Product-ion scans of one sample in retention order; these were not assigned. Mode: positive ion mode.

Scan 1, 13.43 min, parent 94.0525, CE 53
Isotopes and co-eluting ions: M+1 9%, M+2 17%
52.019 -- 1.00
86.938 -- 0.39
53.026 -- 0.39
55.900 -- 0.37
50.989 -- 0.32

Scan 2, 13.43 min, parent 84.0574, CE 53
84.056 -- 1.00
74.359 -- 0.77

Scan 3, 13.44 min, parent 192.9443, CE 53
187.865 -- 1.00
145.334 -- 0.95
55.034 -- 0.82
52.763 -- 0.81

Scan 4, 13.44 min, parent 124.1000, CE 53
77.091 -- 1.00
59.068 -- 0.25
72.047 -- 0.20
78.874 -- 0.20
50.033 -- 0.18
51.051 -- 0.16

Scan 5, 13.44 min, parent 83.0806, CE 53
54.073 -- 1.00
61.202 -- 0.95
56.236 -- 0.94
72.357 -- 0.94
55.490 -- 0.87

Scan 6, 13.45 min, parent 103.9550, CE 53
60.081 -- 1.00
58.065 -- 0.84
90.830 -- 0.32
80.241 -- 0.32

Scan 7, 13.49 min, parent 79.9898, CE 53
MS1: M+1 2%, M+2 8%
56.789 -- 1.00
54.670 -- 0.93
65.861 -- 0.89
50.193 -- 0.84
50.983 -- 0.80

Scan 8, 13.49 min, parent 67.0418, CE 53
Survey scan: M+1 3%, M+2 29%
67.029 -- 1.00
66.034 -- 0.78

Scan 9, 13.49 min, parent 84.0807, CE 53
84.081 -- 1.00
84.044 -- 0.73
84.056 -- 0.46
84.064 -- 0.43

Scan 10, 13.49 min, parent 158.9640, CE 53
114.066 -- 1.00
145.842 -- 0.71
72.045 -- 0.65
156.095 -- 0.58
107.096 -- 0.57

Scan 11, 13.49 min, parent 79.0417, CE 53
52.019 -- 1.00
79.042 -- 0.09
63.998 -- 0.06
64.765 -- 0.06

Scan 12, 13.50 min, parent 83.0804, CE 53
57.569 -- 1.00
65.112 -- 0.93

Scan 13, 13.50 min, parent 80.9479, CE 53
54.034 -- 1.00
53.998 -- 0.35

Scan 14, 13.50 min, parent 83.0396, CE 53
74.096 -- 1.00
56.050 -- 0.56

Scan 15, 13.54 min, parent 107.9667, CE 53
77.550 -- 1.00

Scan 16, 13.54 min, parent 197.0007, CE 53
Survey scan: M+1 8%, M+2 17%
72.937 -- 1.00
124.446 -- 0.80
144.062 -- 0.79
126.578 -- 0.76
86.700 -- 0.75
53.856 -- 0.69
82.661 -- 0.68
58.325 -- 0.65
50.841 -- 0.63
60.168 -- 0.61
67.655 -- 0.60

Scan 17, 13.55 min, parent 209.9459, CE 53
184.266 -- 1.00
100.900 -- 0.85
67.244 -- 0.83
87.095 -- 0.82
59.556 -- 0.80
66.838 -- 0.79
61.548 -- 0.77
51.554 -- 0.66

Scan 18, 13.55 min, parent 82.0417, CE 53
55.038 -- 1.00
62.830 -- 0.46
56.718 -- 0.37
50.153 -- 0.31

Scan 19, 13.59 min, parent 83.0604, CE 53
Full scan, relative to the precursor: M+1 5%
83.060 -- 1.00

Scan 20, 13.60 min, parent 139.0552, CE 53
92.110 -- 1.00
77.028 -- 0.82
92.047 -- 0.47
119.493 -- 0.20
103.753 -- 0.20
69.654 -- 0.20
68.180 -- 0.17
62.204 -- 0.17
102.388 -- 0.17
56.552 -- 0.16

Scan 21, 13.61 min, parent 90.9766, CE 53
50.015 -- 1.00
73.084 -- 0.87
63.946 -- 0.76
88.968 -- 0.73

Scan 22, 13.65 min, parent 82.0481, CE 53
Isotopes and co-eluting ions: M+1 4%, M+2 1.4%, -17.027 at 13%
55.038 -- 1.00
82.048 -- 0.62

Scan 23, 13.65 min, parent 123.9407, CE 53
77.091 -- 1.00
59.068 -- 0.22
79.054 -- 0.20

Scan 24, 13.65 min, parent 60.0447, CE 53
60.081 -- 1.00
60.045 -- 0.10
60.056 -- 0.03

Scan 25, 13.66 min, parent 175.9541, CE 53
92.005 -- 1.00
129.347 -- 0.76
62.411 -- 0.60
51.572 -- 0.59
55.822 -- 0.54
55.107 -- 0.53
52.830 -- 0.48

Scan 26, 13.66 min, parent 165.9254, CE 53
118.756 -- 1.00
69.560 -- 0.89
50.160 -- 0.88
68.767 -- 0.87
74.793 -- 0.85
58.055 -- 0.84
61.574 -- 0.82
51.622 -- 0.76

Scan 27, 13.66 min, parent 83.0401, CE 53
70.796 -- 1.00
58.373 -- 0.71
50.346 -- 0.66

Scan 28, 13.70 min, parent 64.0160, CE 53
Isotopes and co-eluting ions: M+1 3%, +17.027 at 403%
64.018 -- 1.00
56.337 -- 0.30
58.510 -- 0.30
62.252 -- 0.28
60.160 -- 0.28

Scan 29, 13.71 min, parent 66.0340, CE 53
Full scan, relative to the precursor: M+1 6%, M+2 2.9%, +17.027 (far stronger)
66.034 -- 1.00
55.327 -- 0.03
53.002 -- 0.03

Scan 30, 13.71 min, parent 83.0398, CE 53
83.060 -- 1.00
81.627 -- 0.21

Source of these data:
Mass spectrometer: Thermo Q Exactive Orbitrap
Sample: run type: blank
Title: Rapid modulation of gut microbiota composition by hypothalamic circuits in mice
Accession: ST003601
